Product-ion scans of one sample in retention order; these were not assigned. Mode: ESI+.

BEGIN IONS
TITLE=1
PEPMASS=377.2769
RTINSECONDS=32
57.072 18
209.137 12
210.138 14
276.192 9
292.213 9
293.214 41
294.201 49
302.200 15
303.202 103
359.266 12
377.278 999
END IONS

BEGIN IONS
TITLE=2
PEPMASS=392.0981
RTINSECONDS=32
57.070 41
293.216 38
294.199 44
303.202 100
308.205 69
377.275 999
END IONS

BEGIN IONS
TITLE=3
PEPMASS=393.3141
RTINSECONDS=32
57.072 71
209.137 130
275.188 46
292.213 202
293.199 418
302.200 582
358.265 130
375.122 51
376.271 999
377.267 79
END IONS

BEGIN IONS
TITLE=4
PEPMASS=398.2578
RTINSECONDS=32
292.211 33
293.197 43
302.197 102
376.277 999
398.259 779
END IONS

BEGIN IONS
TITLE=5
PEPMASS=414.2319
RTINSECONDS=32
398.262 999
414.234 918
END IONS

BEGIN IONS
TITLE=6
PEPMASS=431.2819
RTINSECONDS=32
57.071 280
85.069 42
205.132 42
222.131 83
232.118 42
246.132 42
288.313 42
289.192 999
306.195 308
307.199 454
317.031 42
373.257 104
391.264 587
414.225 857
431.284 83
END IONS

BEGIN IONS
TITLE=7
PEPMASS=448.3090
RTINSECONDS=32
57.070 46
289.187 506
306.190 80
307.202 153
330.192 35
376.274 103
391.261 999
431.279 169
END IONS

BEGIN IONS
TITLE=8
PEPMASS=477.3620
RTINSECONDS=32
60.046 999
101.071 32
102.094 450
289.194 113
376.274 432
391.261 210
431.282 81
END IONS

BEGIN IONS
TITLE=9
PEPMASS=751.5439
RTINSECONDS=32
376.277 999
END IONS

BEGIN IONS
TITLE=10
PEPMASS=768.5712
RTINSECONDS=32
376.274 999
393.302 279
END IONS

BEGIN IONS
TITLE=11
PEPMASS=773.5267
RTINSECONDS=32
376.274 181
393.305 51
398.256 999
END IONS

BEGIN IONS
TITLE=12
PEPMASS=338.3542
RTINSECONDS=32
41.039 83
43.055 196
55.057 331
57.072 529
67.056 215
69.070 999
71.086 510
79.056 96
81.070 369
83.087 865
85.104 269
86.062 175
93.072 196
95.086 466
97.103 777
100.078 418
107.085 190
109.101 261
111.122 323
114.095 312
121.104 267
123.118 135
125.100 214
128.109 158
135.120 360
149.136 266
163.152 137
303.320 101
END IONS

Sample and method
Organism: Homo sapiens
Acquired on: ABI Sciex 6600 TripleTOF
Genotype: YEATS8 knockdown
Material: breast cancer cells
Strain: MCF-7
This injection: chromatography: Reversed phase; ACQUITY UPLC BEH Amide (100 x 2.1mm,1.7um); sample source: MCF-7 cell
Dataset: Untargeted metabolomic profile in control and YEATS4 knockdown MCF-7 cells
